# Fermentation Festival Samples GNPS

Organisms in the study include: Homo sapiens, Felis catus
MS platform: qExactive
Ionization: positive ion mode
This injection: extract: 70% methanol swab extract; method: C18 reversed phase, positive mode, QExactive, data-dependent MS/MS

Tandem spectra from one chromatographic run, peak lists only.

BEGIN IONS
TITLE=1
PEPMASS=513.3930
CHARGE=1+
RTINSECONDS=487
109.1015 6
119.0857 8
121.1012 8
123.1167 3
133.1009 9
135.1167 6
149.1322 3
163.1475 6
175.1479 7
177.1633 3
189.1635 43
191.1792 50
201.1636 10
203.1791 100
217.1949 7
231.2110 7
263.1992 3
393.3502 8
END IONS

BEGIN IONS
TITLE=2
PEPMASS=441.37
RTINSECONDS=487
107.0857 37
109.1013 72
119.0857 26
121.1012 75
123.1168 49
133.1011 38
135.1166 45
137.1322 40
147.1166 28
149.1322 34
161.1321 31
175.1478 23
189.1635 23
245.2257 42
257.2263 31
271.2408 35
303.2303 23
441.3716 100
END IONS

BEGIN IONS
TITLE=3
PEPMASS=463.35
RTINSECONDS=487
123.1161 3
137.0601 3
138.9437 3
139.0753 5
149.0220 3
167.0695 3
177.0904 20
179.0691 3
278.9998 3
315.0461 3
364.1614 3
368.1316 3
399.2550 4
417.3739 6
445.3648 12
463.3548 100
END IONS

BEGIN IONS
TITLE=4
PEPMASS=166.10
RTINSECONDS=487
115.9643 10
116.9720 3
124.0869 100
125.0710 10
125.0820 3
133.9747 2
138.0808 5
142.9666 5
148.0868 3
166.0972 49
END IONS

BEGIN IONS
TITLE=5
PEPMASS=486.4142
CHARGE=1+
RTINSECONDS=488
109.1013 12
111.1167 11
115.0752 2
123.1169 12
125.0597 100
125.1325 4
137.1320 4
143.0700 74
155.1335 2
219.0627 3
288.1678 3
320.1575 2
447.3470 3
483.0560 3
END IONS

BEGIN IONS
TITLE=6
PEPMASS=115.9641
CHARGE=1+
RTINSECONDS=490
115.9643 57
116.0162 9
116.1068 58
116.1434 100
END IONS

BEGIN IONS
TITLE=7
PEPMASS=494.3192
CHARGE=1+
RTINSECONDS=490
169.0390 1
227.1284 1
253.0422 39
273.0260 1
285.8146 1
309.1042 87
318.7910 2
327.1129 1
336.8030 6
365.1667 100
381.7998 2
383.1775 1
408.7894 2
421.2299 3
426.7952 2
447.3470 2
END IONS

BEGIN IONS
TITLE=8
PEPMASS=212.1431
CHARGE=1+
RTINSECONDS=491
115.8949 2
120.0808 29
181.1011 30
205.7827 2
212.1432 100
END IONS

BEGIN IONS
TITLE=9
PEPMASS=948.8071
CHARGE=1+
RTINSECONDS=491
197.0120 18
213.0063 33
214.9851 28
229.0009 100
232.9957 16
240.9833 16
247.0120 25
254.9621 19
254.9988 15
256.9778 14
267.0900 13
281.1037 19
283.0841 12
325.0756 27
339.0933 12
435.2764 14
601.4837 72
769.6727 74
END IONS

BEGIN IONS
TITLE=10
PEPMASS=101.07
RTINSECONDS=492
101.0349 3
101.0713 100
101.0792 27
101.1077 5
101.1151 4
END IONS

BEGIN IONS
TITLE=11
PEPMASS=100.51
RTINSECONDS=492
100.0760 100
100.1124 7
100.9569 3
END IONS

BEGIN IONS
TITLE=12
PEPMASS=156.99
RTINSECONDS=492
115.9642 100
116.9725 1
133.9746 18
END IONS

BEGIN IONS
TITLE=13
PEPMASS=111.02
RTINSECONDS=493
102.9564 91
106.0153 100
END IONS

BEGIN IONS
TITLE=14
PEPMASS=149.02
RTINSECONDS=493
105.0337 53
111.0442 1
121.0286 14
121.9665 2
122.0717 1
131.0493 2
149.0232 100
END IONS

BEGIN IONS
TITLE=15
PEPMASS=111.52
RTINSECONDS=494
100.9570 100
102.9565 30
104.9519 21
END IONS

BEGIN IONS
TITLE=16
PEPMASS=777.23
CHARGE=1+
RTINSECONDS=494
149.0448 14
167.0550 42
223.0631 38
224.0635 12
225.0425 29
226.0432 13
239.0944 5
268.9776 11
269.9778 5
281.0510 11
285.0090 96
286.0094 53
299.0611 100
300.0620 50
355.0693 99
356.0698 83
359.0278 85
360.0288 75
END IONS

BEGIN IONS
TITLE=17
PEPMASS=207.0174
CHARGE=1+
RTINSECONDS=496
115.9642 100
116.9720 7
119.0857 1
124.0873 2
133.9746 18
138.9797 2
148.0867 2
161.8282 1
165.1134 14
165.9910 6
166.0975 2
180.0055 1
184.0013 10
189.1640 2
190.0972 2
192.1460 3
203.0542 1
END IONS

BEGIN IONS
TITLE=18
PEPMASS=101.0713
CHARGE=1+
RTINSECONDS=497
101.0349 8
101.0713 100
101.0793 24
101.1077 8
101.1151 2
END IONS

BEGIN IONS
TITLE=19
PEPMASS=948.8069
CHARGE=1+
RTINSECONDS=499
197.0110 12
213.0065 26
214.9857 29
229.0011 100
232.9961 12
240.9824 11
247.0111 20
254.9622 19
254.9986 17
267.0894 15
268.9786 12
281.1052 21
283.0834 12
299.0800 10
325.0764 20
435.2743 11
601.4847 63
769.6725 65
END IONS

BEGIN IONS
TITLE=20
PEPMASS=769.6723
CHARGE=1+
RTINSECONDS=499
197.0118 15
198.9912 10
210.9912 3
213.0063 28
214.9856 34
217.0021 1
229.0012 100
230.9802 8
232.9968 12
247.0113 18
248.9911 7
267.0888 5
281.1046 2
297.0992 3
485.2855 2
621.2034 1
643.4290 2
769.6714 8
END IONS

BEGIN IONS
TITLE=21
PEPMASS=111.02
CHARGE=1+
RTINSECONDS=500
102.9564 100
106.0151 34
END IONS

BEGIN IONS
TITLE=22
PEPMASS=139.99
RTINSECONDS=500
116.9721 100
122.0716 10
123.0916 3
139.9878 3
END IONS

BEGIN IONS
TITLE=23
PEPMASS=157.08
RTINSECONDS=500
101.9671 1
111.0804 2
115.9642 100
116.9724 2
133.9746 19
157.0835 72
END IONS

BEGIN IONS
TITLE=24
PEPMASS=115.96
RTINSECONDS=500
115.9643 24
116.0166 3
116.0705 5
116.1070 43
116.1435 100
END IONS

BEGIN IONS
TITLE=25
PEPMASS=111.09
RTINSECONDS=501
101.8998 1
102.9566 1
111.0919 100
END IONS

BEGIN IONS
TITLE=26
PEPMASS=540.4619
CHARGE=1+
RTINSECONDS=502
101.0600 56
105.0701 16
107.0862 6
113.0600 55
119.0857 11
125.0598 6
129.0544 25
131.0854 3
133.1012 75
138.0909 3
147.1167 30
151.1116 21
157.1011 23
165.1267 17
175.1116 97
193.1222 100
211.1325 47
447.3480 4
END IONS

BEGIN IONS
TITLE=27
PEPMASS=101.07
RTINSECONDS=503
101.0349 32
101.0713 100
101.0793 17
101.1077 23
END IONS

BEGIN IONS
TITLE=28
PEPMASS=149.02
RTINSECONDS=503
105.0338 48
106.0399 1
107.0610 4
108.0559 5
108.0684 1
109.0638 1
111.0439 1
121.0286 16
121.1010 1
121.9664 3
122.0714 15
131.0487 1
140.0814 5
149.0232 100
END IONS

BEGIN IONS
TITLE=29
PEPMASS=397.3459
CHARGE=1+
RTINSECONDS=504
107.0857 2
109.1013 5
111.1170 2
121.1011 3
123.1169 2
135.1165 5
149.0962 2
149.1324 3
161.0958 6
163.1117 3
163.1478 10
175.1114 5
177.1638 6
191.1788 2
205.1943 2
261.2573 15
379.3116 2
397.3459 100
END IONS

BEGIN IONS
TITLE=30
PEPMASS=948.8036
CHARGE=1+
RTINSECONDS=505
197.0116 15
213.0063 28
214.9854 31
229.0011 100
240.9837 14
247.0118 22
254.9620 20
254.9984 17
267.0895 18
268.9778 12
281.1049 19
283.0849 11
297.1001 12
325.0770 21
435.2778 13
493.2618 10
601.4852 71
769.6730 65
END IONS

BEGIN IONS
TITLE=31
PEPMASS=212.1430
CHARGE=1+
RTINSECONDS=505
120.0810 30
163.9293 2
181.1007 28
212.1432 100
END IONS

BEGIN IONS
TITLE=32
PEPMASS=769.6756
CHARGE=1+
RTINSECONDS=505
197.0111 13
198.9906 13
210.9901 2
213.0063 28
214.9855 40
217.0008 2
229.0013 100
230.9805 7
231.0171 2
232.9965 16
247.0113 21
248.9913 10
267.0894 3
283.0841 2
435.2798 2
447.3475 3
485.2881 2
769.6676 10
END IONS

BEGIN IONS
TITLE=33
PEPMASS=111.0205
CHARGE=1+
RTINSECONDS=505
102.9565 100
106.0154 94
END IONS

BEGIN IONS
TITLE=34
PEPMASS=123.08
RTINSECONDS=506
108.0561 2
113.8545 1
123.0797 100
END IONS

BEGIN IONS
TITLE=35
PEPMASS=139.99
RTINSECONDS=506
116.9720 100
122.0714 30
123.0553 3
123.0915 5
139.9879 3
END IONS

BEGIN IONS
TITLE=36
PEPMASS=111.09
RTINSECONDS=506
102.9567 1
111.0919 100
END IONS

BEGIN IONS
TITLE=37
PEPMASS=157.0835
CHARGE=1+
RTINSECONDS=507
111.0807 2
111.0920 3
115.9642 100
116.9720 3
120.0622 2
121.1010 4
133.9747 18
157.0839 84
END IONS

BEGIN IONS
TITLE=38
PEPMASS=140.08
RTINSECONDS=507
111.0919 3
112.0871 1
116.9721 100
122.0713 32
123.0555 3
123.0917 5
140.0817 49
END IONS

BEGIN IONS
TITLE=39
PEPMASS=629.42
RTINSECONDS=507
317.1722 2
323.2589 2
324.2604 2
629.4242 100
END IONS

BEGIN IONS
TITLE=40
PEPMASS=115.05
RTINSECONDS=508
115.0501 23
115.0870 25
115.0950 100
115.1234 10
END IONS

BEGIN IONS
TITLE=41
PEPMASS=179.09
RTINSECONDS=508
105.0698 1
110.0715 2
111.0918 3
120.0555 3
121.0758 1
123.1180 1
124.0863 1
135.0514 2
136.0869 7
137.0820 100
137.1064 2
138.1025 7
161.0822 3
162.1029 6
179.0924 24
END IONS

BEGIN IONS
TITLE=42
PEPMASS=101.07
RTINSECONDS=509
101.0349 36
101.0713 100
101.0792 15
101.1076 24
END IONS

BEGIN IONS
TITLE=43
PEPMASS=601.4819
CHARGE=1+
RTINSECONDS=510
109.1017 2
173.0047 2
197.0115 20
198.9907 10
213.0061 34
214.9859 40
217.1926 2
229.0012 100
230.9801 4
232.9957 18
247.0124 23
248.9904 3
267.0896 10
281.1050 4
283.0844 8
297.1010 2
317.1720 4
319.2236 35
END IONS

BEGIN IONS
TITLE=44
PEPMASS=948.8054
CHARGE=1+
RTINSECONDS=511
197.0112 16
213.0060 28
214.9857 29
229.0011 100
232.9961 13
240.9832 19
247.0116 24
254.9625 16
254.9987 16
267.0895 16
281.1050 21
283.0830 13
297.1002 14
325.0773 22
339.0934 11
435.2769 11
601.4849 68
769.6727 69
END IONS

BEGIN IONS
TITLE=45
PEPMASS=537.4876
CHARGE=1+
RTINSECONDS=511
107.0856 3
109.1014 4
119.0856 2
133.1012 3
147.1162 2
149.0451 3
161.1320 3
167.0551 7
168.0554 3
281.2946 21
282.2787 100
299.0612 14
299.3045 12
300.0618 16
344.9750 3
345.9756 4
360.0284 3
416.0365 3
END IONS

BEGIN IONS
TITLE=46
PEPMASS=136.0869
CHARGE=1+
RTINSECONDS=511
107.0604 1
109.0109 6
109.0764 30
119.0605 7
136.0867 100
END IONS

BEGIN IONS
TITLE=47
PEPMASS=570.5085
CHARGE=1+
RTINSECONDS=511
109.1014 9
121.1012 11
123.1168 8
135.1170 9
137.1326 5
139.1117 4
141.1272 13
149.1324 4
151.1480 4
153.1273 15
169.1219 7
169.1585 10
183.1378 100
233.2259 10
243.2105 6
251.2366 30
261.2216 14
279.2315 60
END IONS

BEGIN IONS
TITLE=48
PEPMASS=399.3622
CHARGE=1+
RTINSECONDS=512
107.0858 9
109.0650 100
109.1015 18
121.1012 9
123.0807 11
123.1167 10
133.1010 7
135.1165 15
149.1322 12
159.1165 11
163.1116 11
163.1480 14
177.1271 22
201.1632 7
213.1633 7
303.3036 19
381.3513 30
399.3606 82
END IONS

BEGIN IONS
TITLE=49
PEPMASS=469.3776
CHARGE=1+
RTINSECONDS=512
104.9716 28
129.0540 4
204.8890 4
215.1166 5
287.1739 86
469.3777 100
END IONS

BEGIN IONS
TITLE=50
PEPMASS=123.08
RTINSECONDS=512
123.0665 13
123.0794 100
123.0917 88
123.1168 6
END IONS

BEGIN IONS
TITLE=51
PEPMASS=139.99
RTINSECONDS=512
116.9721 100
122.0714 47
123.0552 3
123.0920 9
126.9671 1
139.9876 4
END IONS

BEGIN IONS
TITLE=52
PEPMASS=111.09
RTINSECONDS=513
110.0716 5
111.0444 1
111.0567 2
111.0675 3
111.0919 100
END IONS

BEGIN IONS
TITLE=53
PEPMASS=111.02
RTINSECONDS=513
110.0714 4
111.0443 1
111.0559 2
111.0677 3
111.0919 100
END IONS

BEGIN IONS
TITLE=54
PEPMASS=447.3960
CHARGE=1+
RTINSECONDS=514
149.0231 100
210.0880 5
325.9556 5
342.8715 6
END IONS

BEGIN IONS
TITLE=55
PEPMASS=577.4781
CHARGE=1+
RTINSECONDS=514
129.1318 1
169.0492 2
226.0049 2
227.2002 35
228.2036 26
254.9589 2
258.8376 2
321.2398 27
577.4810 100
END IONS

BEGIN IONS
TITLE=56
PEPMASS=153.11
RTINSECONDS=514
101.0109 3
107.0857 2
109.0763 3
109.1014 2
110.0715 29
111.0440 1
111.0797 13
111.0918 22
112.0872 100
117.9597 4
125.0599 1
126.1025 4
135.1166 2
135.9706 1
136.0869 33
140.9757 1
153.1133 95
END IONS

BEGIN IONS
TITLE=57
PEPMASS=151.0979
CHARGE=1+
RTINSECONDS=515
105.0699 3
107.0606 2
107.0857 6
109.0649 2
109.0762 9
109.1013 1
110.0360 1
110.0716 45
111.0794 62
123.0797 1
123.9649 1
124.0871 12
133.1011 3
134.0712 11
151.0977 100
END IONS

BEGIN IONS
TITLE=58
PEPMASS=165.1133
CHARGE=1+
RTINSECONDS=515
107.0607 6
109.0765 3
110.0715 5
111.0918 10
119.0854 5
122.0712 23
123.0668 11
123.0920 16
124.0509 3
124.0871 58
125.0948 13
136.0872 5
137.0598 3
137.0958 7
138.1027 11
147.0805 4
148.0867 34
165.1136 100
END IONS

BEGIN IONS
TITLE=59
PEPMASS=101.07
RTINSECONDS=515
101.0348 56
101.0713 100
101.0791 14
101.1077 37
END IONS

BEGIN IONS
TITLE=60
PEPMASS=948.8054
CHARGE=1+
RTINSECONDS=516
197.0118 16
198.9903 12
213.0063 31
214.9858 33
229.0012 100
232.9967 12
240.9830 13
247.0115 22
254.9623 21
254.9987 21
267.0897 17
268.9782 12
281.1053 24
283.0835 16
325.0770 23
435.2773 16
601.4855 80
769.6724 70
END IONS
